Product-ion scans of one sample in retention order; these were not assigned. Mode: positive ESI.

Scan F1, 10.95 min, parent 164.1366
Intense (over 25%): 134.0966, 135.1049, 149.1191, 148.1112
Moderate (5 to 25%): 120.0821, 136.1081, 106.0642, 121.0843, 95.0754, 117.0738, 107.0744, 131.0488, 150.1205, 147.0567, 91.0573, 94.0672
Faint (up to 5%): 135.1794, 133.0774

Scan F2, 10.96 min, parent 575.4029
Intense (over 25%): 226.9514, 573.4950, 572.5054, 573.4508
Moderate (5 to 25%): 216.9353, 159.9723, 461.3414, 181.1609, 471.3853, 242.9199, 487.3797, 335.9606, 513.3683, 197.9728, 243.9415, 180.0990, 162.9436, 319.0061, 336.9209, 371.1786, 433.3612, 573.4685

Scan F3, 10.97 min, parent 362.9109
Intense (over 25%): 158.9647, 226.9524, 90.9795
Moderate (5 to 25%): 240.0492, 159.9699, 305.1447, 215.0607, 305.2072, 303.1524, 361.2391, 361.1407, 230.0625, 361.3412, 123.9862, 271.1798, 292.8938, 126.9734, 227.9588, 141.9826, 232.0576, 160.9683

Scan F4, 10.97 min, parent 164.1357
Intense (over 25%): 135.1042, 134.0979, 149.1179, 120.0803, 148.1126
Moderate (5 to 25%): 121.0881, 150.1192, 145.0958, 106.0662, 136.1083, 104.0692, 146.0984, 107.0754, 122.0898, 94.0672, 98.9605, 120.9951, 135.1310, 108.0948, 147.1003, 115.0585
Faint (up to 5%): 74.9642

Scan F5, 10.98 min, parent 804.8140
Intense (over 25%): 226.9498, 362.9296, 158.9687, 770.8684
Moderate (5 to 25%): 566.8773, 802.5382, 363.9243, 430.9077, 567.9234, 295.9433, 262.9451, 294.9450, 634.8672, 338.1898, 600.0861, 295.1564, 498.9125, 743.5847, 598.8240, 324.1850, 801.5035, 376.3308

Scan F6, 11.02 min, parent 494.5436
Intense (over 25%): 158.9643, 226.9466, 273.9057, 279.1678, 202.9624, 243.0278, 361.1923, 336.8064, 289.0972, 149.0954, 272.2909, 200.9600, 216.9171, 354.8697, 358.8812, 151.1241, 249.1813, 288.0796, 358.1569
Moderate (5 to 25%): 254.2808, 289.8963, 270.3109

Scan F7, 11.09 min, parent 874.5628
Intense (over 25%): 806.6096, 226.9525, 807.6240, 158.9646, 498.9069, 430.9083
Moderate (5 to 25%): 811.4805, 702.8646, 499.8968, 575.9691, 447.8802, 333.9542, 197.0798, 515.4609, 608.8711, 828.6044, 363.9204, 103.8739, 498.8759, 660.5025, 159.9692, 224.9659

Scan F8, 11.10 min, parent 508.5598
Intense (over 25%): 506.5779, 158.9656, 298.9039, 123.0434, 218.1145, 375.3221, 197.9693, 273.1814, 506.3338, 226.9517, 243.1207, 184.0728, 420.3340, 505.0717, 270.3107, 390.2382, 129.9866, 316.9254, 466.2429, 378.0104, 231.7928
Moderate (5 to 25%): 505.3580

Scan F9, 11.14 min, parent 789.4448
Intense (over 25%): 563.4614, 564.4714, 226.9508
Moderate (5 to 25%): 158.9654, 379.9302, 362.9250, 249.0024, 242.9207, 579.2977, 325.2397, 551.2480, 565.4784, 311.9324, 378.9193, 401.9485, 243.9409, 244.9428, 366.3396, 437.2842, 451.1848, 249.1517, 291.1347

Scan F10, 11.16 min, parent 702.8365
Intense (over 25%): 226.9519, 362.9267
Moderate (5 to 25%): 158.9625, 430.9121, 294.9425, 227.9588, 363.9344
Faint (up to 5%): 227.9879, 90.9791, 426.1399, 635.4725, 292.9198, 436.7636, 609.0235, 364.9311, 371.1620, 239.9751, 259.1625, 498.9185, 654.4454, 378.3394, 631.5103

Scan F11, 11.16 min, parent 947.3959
Intense (over 25%): 811.4609, 879.4586, 812.4719, 226.9465, 362.9223, 880.4568, 608.8721, 430.9096, 158.9640, 813.4683, 903.4377, 472.9000
Moderate (5 to 25%): 945.6829, 372.1020, 294.9391, 225.0346, 566.9017, 270.9722, 469.9053, 902.4349, 488.8610, 945.7460

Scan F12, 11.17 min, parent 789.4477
Intense (over 25%): 563.4638, 226.9499, 362.9284, 579.2832, 551.2468
Moderate (5 to 25%): 564.4725, 447.9035, 565.4777, 249.0072, 575.6016, 430.9186, 184.0777, 540.8752, 563.5682, 540.8868, 567.4989, 218.9148, 263.2022, 310.9170, 323.1166, 606.5605, 158.9640

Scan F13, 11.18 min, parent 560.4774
Intense (over 25%): 226.9537, 189.1399, 511.4375, 432.3404, 218.9207, 227.9514, 372.9810, 431.3643, 366.8948, 506.5435, 308.3006, 200.9511, 290.0549, 379.1327, 348.0078, 557.5109, 360.1369, 557.8251, 434.9139, 558.6104, 48.0009, 558.4682

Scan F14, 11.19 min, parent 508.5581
Intense (over 25%): 158.9613, 409.2520, 393.2311, 506.5793, 226.9489, 362.9409, 244.9763, 357.1331, 226.9729, 363.1723, 287.2418, 315.1559, 371.1805, 302.9911, 206.0842, 439.2244, 370.1843, 464.3146

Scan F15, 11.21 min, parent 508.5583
Intense (over 25%): 371.1858, 505.3673, 318.1747, 158.9677, 242.2754, 433.7539, 265.9515, 302.6913, 226.9564, 107.9673, 203.1053, 298.9221, 386.2626, 446.2607, 403.3285, 505.3360, 252.0966, 504.1288, 504.3657
Moderate (5 to 25%): 506.5626

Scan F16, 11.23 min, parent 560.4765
Intense (over 25%): 200.9484, 298.9181, 557.4232, 426.1477, 158.9630, 311.1068, 226.9465, 198.9457, 150.9805, 241.0528, 420.8971, 558.4616, 135.0018, 333.2838, 449.3594, 517.4320, 558.5068, 322.1624, 228.1057, 243.9412, 352.8928, 303.1341

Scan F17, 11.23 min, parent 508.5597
Intense (over 25%): 129.9904, 174.9603, 199.1479, 297.3374, 158.9617, 234.8944, 302.2165, 449.3383, 335.2158, 371.1390, 303.1548, 430.3816, 475.7096, 197.9701, 371.1721, 505.1516, 270.3145, 265.9510, 336.9306, 469.3114, 315.1108, 365.2847

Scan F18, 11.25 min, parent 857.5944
Intense (over 25%): 226.9607, 430.9265, 265.9817, 362.9417
Moderate (5 to 25%): 378.9142, 158.9681, 200.9601, 90.9812, 446.9078, 657.0478, 665.4066, 605.9549, 295.1133, 566.9277, 447.9278, 453.8925, 539.3498, 794.6509, 812.9548, 676.8683, 702.8605, 273.0026

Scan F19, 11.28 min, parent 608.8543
Intense (over 25%): 200.9830, 226.9821, 242.9635, 158.9852
Moderate (5 to 25%): 271.0121, 336.9810, 265.9981, 267.0055, 379.9736, 133.0085, 228.9908, 416.8869, 217.1489, 306.9370, 311.3358, 404.4164, 130.0096, 243.9820, 362.9810, 198.0018, 203.9893, 245.1319

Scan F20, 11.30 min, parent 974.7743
Intense (over 25%): 566.9476, 430.9602, 226.9740, 498.9572, 362.9624, 634.9409, 702.9407, 158.9763, 431.9670, 567.9608, 364.9770, 770.9376
Moderate (5 to 25%): 265.9817, 432.9634, 256.1388, 669.2606, 782.0646, 703.6425, 405.7922, 363.9701, 568.9523, 661.8618

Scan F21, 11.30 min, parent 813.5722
Intense (over 25%): 811.5436, 226.9740, 430.9628, 404.9504, 150.1416, 336.9580, 200.9748, 540.9389, 362.9693, 810.5471
Moderate (5 to 25%): 566.9849, 242.9477, 584.9536, 593.3204, 810.8099, 184.0908, 265.9876, 263.1556, 228.9805, 556.9543, 130.9847, 379.9410

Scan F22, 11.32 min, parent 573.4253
Intense (over 25%): 371.1656, 243.9447, 322.9606, 158.9608, 307.9391, 226.9507, 301.2184, 200.9466, 448.3077, 158.9897, 504.3809, 150.1281, 304.9847, 216.9208, 268.9361, 571.3480, 349.2250, 554.4352, 461.3631, 265.9711, 566.7476, 378.9296

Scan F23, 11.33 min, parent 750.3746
Intense (over 25%): 709.3790, 710.3899, 711.3762, 226.9549
Moderate (5 to 25%): 712.3944, 362.9273, 158.9654, 747.5187, 185.0767, 278.1821, 726.9742, 352.8979, 577.3575, 311.0095, 469.9393, 566.8851, 611.0118, 747.6003, 461.8848, 710.1591, 636.1676, 711.4750

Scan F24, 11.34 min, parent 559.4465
Intense (over 25%): 226.9533
Moderate (5 to 25%): 352.8972, 200.9523, 556.8418, 158.9669, 205.0496, 285.9362, 557.2880, 557.4502, 407.9028, 176.9587, 218.9186, 499.3829, 405.3024, 556.4789, 357.1127, 391.3100, 308.9107, 217.9303, 557.1471, 557.5511, 218.9981

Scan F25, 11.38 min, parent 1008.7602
Intense (over 25%): 226.9517, 430.8930
Moderate (5 to 25%): 974.2797, 489.2931, 974.8078, 558.4709, 839.2935, 436.1035, 906.2597, 216.9213, 571.8790, 770.8306, 839.3626, 294.9375, 158.9603, 380.9347, 694.8646, 702.8622, 702.8849, 800.8270, 567.9025, 917.8897

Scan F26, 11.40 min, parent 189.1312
Intense (over 25%): 134.0949, 135.1012, 149.1202
Moderate (5 to 25%): 173.1046, 160.1014, 133.0851, 145.0875, 175.1345, 147.0840, 174.1246, 148.1140, 134.9142, 175.1082, 130.0604, 144.0705, 134.0257, 121.0856

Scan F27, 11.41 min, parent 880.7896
Intense (over 25%): 226.9510, 608.8701, 362.9202, 673.8806, 566.8899
Moderate (5 to 25%): 430.9072, 327.7705, 367.0450, 469.9141, 540.8924, 404.9049, 472.9056, 877.7473, 473.9023, 321.2743, 312.9144, 499.9017, 541.9084, 748.8977, 217.0980, 634.8860, 876.5508

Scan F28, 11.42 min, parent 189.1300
Intense (over 25%): 149.1178, 134.0962, 173.1053, 135.0990
Moderate (5 to 25%): 174.1283, 162.1204, 108.8442, 187.1223, 146.0872, 158.0963, 147.0846, 175.1142, 121.0839, 148.1194, 135.8758, 134.8709

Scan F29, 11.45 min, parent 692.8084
Intense (over 25%): 226.9507, 265.9628, 158.9617, 216.9200
Moderate (5 to 25%): 420.8773, 200.9554, 406.2148, 690.7949, 623.4194, 218.9158, 319.0726, 362.9332, 150.1250, 294.9356, 431.9178, 430.9232, 298.9143, 369.4272, 570.8599, 354.8958, 409.7764, 660.8455

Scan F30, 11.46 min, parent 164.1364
Intense (over 25%): 135.1038, 134.0963, 120.0831
Moderate (5 to 25%): 149.1208, 148.1114, 136.1070, 91.0505, 121.0868, 162.1343, 119.0611, 122.0965, 83.8781, 150.1304, 147.0978, 146.0978
Faint (up to 5%): 106.0662, 115.0541

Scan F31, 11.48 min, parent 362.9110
Intense (over 25%): 158.9659, 226.9512, 90.9790
Moderate (5 to 25%): 240.0548, 201.0594, 242.0583, 149.1177, 347.1674, 160.9656, 214.0460, 125.0187, 223.0098, 232.0574, 230.0599, 253.1118

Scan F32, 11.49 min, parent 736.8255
Intense (over 25%): 226.9509, 362.9239, 430.9148, 158.9638
Moderate (5 to 25%): 437.8680, 371.0253, 90.9946, 336.9352, 733.5618, 159.0824, 162.9436, 265.9542, 566.8823, 424.8645, 634.8580, 259.9248, 536.9272, 294.9335, 435.8796, 498.9021, 535.2684, 599.5177

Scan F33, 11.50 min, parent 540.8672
Intense (over 25%): 200.9509, 226.9482
Moderate (5 to 25%): 336.9389, 129.9862, 292.2365, 281.3041, 135.0036, 270.9829, 252.9693, 197.9784, 159.9723, 265.9563, 90.9756, 282.2796, 538.6025, 515.2097, 198.9709, 538.3024, 201.9521, 385.1610, 497.3832, 498.2535

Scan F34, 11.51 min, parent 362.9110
Intense (over 25%): 158.9643, 226.9531, 232.0527, 90.9742
Moderate (5 to 25%): 230.0553, 251.1575, 122.9902, 148.1149, 182.9725, 231.0629, 361.1423, 159.9664, 163.0724, 165.0479, 142.0458, 352.1486, 122.0342, 223.0948, 292.8989

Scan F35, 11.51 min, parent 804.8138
Intense (over 25%): 226.9493, 430.9090, 158.9613, 566.8742, 362.9308
Moderate (5 to 25%): 200.9539, 498.9020, 255.9777, 431.3313, 648.9066, 267.1263, 702.8715, 673.8875, 227.9574, 294.9361, 461.8907, 770.8499, 673.9288, 495.0710, 366.2280, 634.8928, 604.5173

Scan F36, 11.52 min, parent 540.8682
Intense (over 25%): 200.9514, 226.9536
Moderate (5 to 25%): 158.9651, 265.9551, 493.1775, 284.2779, 202.9563, 302.3057, 270.9793, 289.1473, 129.9864, 197.9771, 538.3782, 268.9346, 134.9983, 222.1298, 311.9209, 336.9293, 266.9637, 267.0563, 352.8735, 339.1436

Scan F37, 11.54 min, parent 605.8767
Intense (over 25%): 200.9492, 226.9482, 265.9590, 158.9624
Moderate (5 to 25%): 130.1650, 216.9213, 218.9279, 310.9148, 129.9822, 335.1185, 268.9331, 556.8308, 603.4248, 444.8792, 150.0995, 221.1538, 336.9164, 243.9451, 340.2458, 378.9951, 385.1804, 503.4013

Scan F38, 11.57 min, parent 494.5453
Intense (over 25%): 226.9449, 270.3041, 197.9640, 158.9619, 219.9143, 185.8921, 144.9311, 216.9172, 318.7806, 357.1405, 267.1201, 474.2425, 384.2492, 492.2974, 218.9267, 442.2027, 303.8545
Moderate (5 to 25%): 488.6568, 270.2289, 412.2929, 227.1624, 282.7601

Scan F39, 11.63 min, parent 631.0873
Intense (over 25%): 226.9453
Moderate (5 to 25%): 362.9157, 158.9607, 294.9309, 135.0003, 497.3000, 569.9169, 488.8771, 227.9470, 629.3782
Faint (up to 5%): 53.9478, 271.0025, 432.9116, 486.9297, 488.8287, 566.8518, 226.9895, 288.8812, 107.9721, 197.9763, 218.9208, 543.0231

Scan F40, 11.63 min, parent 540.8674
Intense (over 25%): 200.9474, 226.9458
Moderate (5 to 25%): 311.0087, 242.9325, 311.9114, 129.9848, 132.9548, 107.9638, 336.9266, 197.9675, 343.1104, 538.3770, 473.2682, 270.9746, 268.9653, 429.3248, 153.1286, 519.0711, 203.0204, 451.8852, 484.2896, 265.9523

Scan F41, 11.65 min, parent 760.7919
Intense (over 25%): 226.9483, 420.8764, 216.9257, 422.8715, 354.8896, 430.8967, 295.0836, 284.9066, 659.3200, 184.0716, 284.9301, 503.2300
Moderate (5 to 25%): 227.9434, 409.1399, 158.9640, 200.9467, 218.9173, 420.9135, 165.0772, 227.2829, 265.9618, 266.9613

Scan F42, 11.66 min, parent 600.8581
Intense (over 25%): 226.9485, 158.9606, 362.9271, 430.9114
Moderate (5 to 25%): 565.3758, 534.4580, 159.9625, 367.9140, 431.9143, 570.8260, 566.8801, 472.9053, 503.9044, 555.4285, 592.8352, 243.9350, 395.0888, 535.4775, 533.1589, 597.4913, 192.9093, 328.8949

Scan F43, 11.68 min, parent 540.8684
Intense (over 25%): 200.9515
Moderate (5 to 25%): 174.9412, 226.9496, 158.9677, 362.9380, 215.1795, 481.2565, 241.9833, 159.1924, 135.0055, 197.9694, 384.8474, 133.9762, 158.8837, 287.9579, 538.3280, 227.9459, 129.9845, 310.1946, 201.9571, 243.9474, 125.0227

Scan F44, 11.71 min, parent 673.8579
Intense (over 25%): 226.9505, 200.9530, 265.9612, 336.9281, 129.9917
Moderate (5 to 25%): 430.9258, 158.9657, 429.9006, 362.9215, 354.8858, 201.9550, 511.1208, 217.1172, 268.9449, 402.9338, 294.9291, 524.9269, 651.8691, 318.2567, 213.1154, 132.9902, 197.9763

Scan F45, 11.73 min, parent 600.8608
Intense (over 25%): 226.9504, 430.9098, 158.9619, 362.9223, 294.9381
Moderate (5 to 25%): 498.9008, 217.0987, 526.9878, 598.3879, 566.8779, 519.8712, 447.8971, 553.0653, 430.3653, 598.8846, 200.9542, 433.8943, 123.9457, 194.9955, 270.9849, 447.2740, 555.4267

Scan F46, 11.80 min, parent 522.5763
Intense (over 25%): 219.2209, 320.8736, 320.2216, 398.2079, 158.9615, 253.0980, 268.9348, 450.1952, 159.9766, 140.9498, 200.9513, 226.9439, 519.2720, 461.3394, 351.2046, 271.3160, 336.9228, 329.2410, 407.1897, 519.5578, 480.3438, 403.1956

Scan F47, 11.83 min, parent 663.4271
Intense (over 25%): 551.3324, 607.3893, 495.2679, 608.3987, 552.3318, 226.9509, 496.2629
Moderate (5 to 25%): 609.4105, 447.1695, 120.9641, 640.4095, 184.0245, 265.1563, 439.2073, 324.9262, 200.9546, 430.9234, 497.3423, 352.9045, 216.9229, 431.9074, 242.9163

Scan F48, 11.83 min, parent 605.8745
Intense (over 25%): 200.9523, 226.9503, 129.9870, 158.9602
Moderate (5 to 25%): 265.9614, 446.3744, 549.2956, 603.4304, 242.9225, 230.9244, 199.9571, 267.0685, 247.1093, 269.0497, 349.1794, 537.2444, 266.9666, 336.9175, 362.9362, 197.9751, 443.8929, 268.2961

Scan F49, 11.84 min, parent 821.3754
Intense (over 25%): 685.4413, 686.4388
Moderate (5 to 25%): 226.9510, 819.4874, 605.8905, 90.9793, 686.5723, 696.2150, 152.1315, 686.0962, 311.9292, 433.3234, 157.1703, 817.5716, 498.8929, 480.8602, 592.4890, 706.8681, 216.9297, 362.9193, 817.6945, 404.9254

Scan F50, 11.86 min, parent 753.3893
Intense (over 25%): 685.4387, 686.4403
Moderate (5 to 25%): 226.9490, 362.9275, 687.5570, 709.3849, 687.4485, 243.9445, 710.3994, 711.4396, 687.8493, 711.3771, 710.8107, 472.8986, 703.3859, 710.3571, 469.9344, 200.9579, 556.8505, 378.8943, 286.9936, 489.9367

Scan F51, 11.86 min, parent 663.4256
Intense (over 25%): 551.3268, 607.3939, 495.2590, 496.2682, 552.3347, 608.4022
Moderate (5 to 25%): 226.9568, 420.8970, 609.4283, 200.9530, 286.9093, 597.4506, 135.0036, 265.9740, 327.0755, 430.9073, 366.8965, 323.0675, 572.8753, 548.5551, 227.9555, 352.9127

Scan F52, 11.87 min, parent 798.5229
Intense (over 25%): 136.1121, 226.9509
Moderate (5 to 25%): 158.9636, 686.4534, 137.1143, 362.9178, 430.9156, 687.4299, 185.0765, 556.8809, 651.8737, 211.1037, 556.2261, 352.9013, 556.8082, 133.0773, 391.9042, 663.4951, 121.0869, 218.9242, 242.9229, 294.9371

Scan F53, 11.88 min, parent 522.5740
Intense (over 25%): 291.2232, 233.1255, 480.1141, 200.9588, 504.3441, 270.3179, 163.0730, 211.9545, 346.2257, 208.9433, 482.2708, 176.9928, 491.8367, 517.9230, 385.2347, 397.8915, 517.8053, 520.3989, 520.5397

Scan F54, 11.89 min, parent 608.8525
Intense (over 25%): 200.9535, 226.9520
Moderate (5 to 25%): 265.9606, 446.9066, 129.9874, 592.0385, 268.9647, 379.9213, 158.9643, 197.9795, 430.9153, 106.9595, 305.2135, 133.9741, 294.9335, 198.9622, 202.9939, 208.1098, 227.9553, 522.5986, 567.4527, 242.9351

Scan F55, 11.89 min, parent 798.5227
Intense (over 25%): 136.1111, 226.9503, 686.4245
Moderate (5 to 25%): 540.4821, 362.9265, 352.8972, 158.9631, 136.1389, 455.8643, 364.9356, 457.3144, 461.2724, 239.9633, 137.1173, 227.9523, 693.8471, 761.8138, 541.4693, 283.0287, 377.2687, 667.4888, 685.4308

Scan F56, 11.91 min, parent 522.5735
Intense (over 25%): 158.9618, 317.2614, 505.3167, 159.0238, 200.9425, 226.9502, 287.1371, 251.1952, 139.1455, 270.3102, 514.5159, 462.3353, 252.8729, 135.0052, 520.5815, 275.1151, 375.1440, 162.9427, 179.9671, 226.1669, 510.9873, 403.1910

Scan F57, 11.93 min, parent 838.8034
Intense (over 25%): 430.9106, 226.9492, 362.9245, 498.8990
Moderate (5 to 25%): 566.8851, 173.0754, 158.9604, 294.9349, 634.8723, 431.9140, 702.8444, 567.8953, 296.9960, 495.1137, 770.8435, 227.9495, 549.3575, 605.8912, 265.9595, 374.1492, 472.9253, 685.4503

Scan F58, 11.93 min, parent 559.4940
Intense (over 25%): 226.9495, 158.9648, 489.3517, 357.1452, 193.1205, 159.9710, 216.9200, 249.1549, 522.8225, 145.9595, 366.8937, 200.9505, 336.3410, 473.4145, 293.1330, 341.1981, 419.1579, 445.3799, 494.3302, 330.8993
Moderate (5 to 25%): 275.1870, 421.2957

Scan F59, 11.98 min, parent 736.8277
Intense (over 25%): 226.9501, 634.8584, 362.9238, 430.9095, 294.9362, 431.9200
Moderate (5 to 25%): 465.2301, 566.8773, 498.8911, 379.9021, 366.9537, 499.9084, 446.9046, 566.9096, 432.9174, 560.5185, 158.9650, 243.9450, 216.9242, 702.8506, 369.0458, 461.9030

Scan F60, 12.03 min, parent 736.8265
Intense (over 25%): 226.9479, 362.9246, 430.9084, 498.8958
Moderate (5 to 25%): 363.9231, 634.8697, 702.8555, 327.0066, 602.3369, 394.9031, 632.2595, 530.9741, 467.0768, 733.6276, 362.9798, 502.8643, 599.1321, 353.0763, 292.9237, 158.9587, 328.9167, 541.8751

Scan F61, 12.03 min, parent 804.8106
Intense (over 25%): 226.9467, 430.9046, 294.9328, 362.9209
Moderate (5 to 25%): 498.8899, 556.8622, 770.8193, 702.8354, 404.9002, 566.8775, 566.9370, 702.8708, 556.9703, 634.8726, 472.9099, 568.0055, 737.5787, 651.8553, 431.1418, 703.8695, 737.4760, 769.6026

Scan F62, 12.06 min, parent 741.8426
Intense (over 25%): 226.9501, 404.9096, 336.9204, 362.9246, 265.9617, 158.9639
Moderate (5 to 25%): 430.9103, 200.9531, 375.9484, 401.9396, 505.8917, 608.8671, 243.9375, 400.8908, 592.7986, 709.8060, 266.9696, 294.9309, 541.8768, 514.8909, 507.8632, 472.8862

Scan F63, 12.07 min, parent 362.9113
Intense (over 25%): 158.9640
Moderate (5 to 25%): 230.0607, 232.0569, 226.9526, 212.0555, 90.9759, 233.0673, 159.9592, 242.0545, 240.0553, 243.0495, 321.1165, 361.2382, 291.7936
Faint (up to 5%): 159.1447, 356.3746, 227.1353

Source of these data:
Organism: Acropora yongei
Mass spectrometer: maXis
Study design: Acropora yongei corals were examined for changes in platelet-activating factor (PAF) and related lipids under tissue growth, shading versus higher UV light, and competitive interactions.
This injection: method: C18 UPLC, positive ESI, maXis Q-TOF; extract: 70% methanol; material: coral tissue extract
Dataset: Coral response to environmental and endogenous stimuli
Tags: coral, bleaching, growth, ontogeny
MassIVE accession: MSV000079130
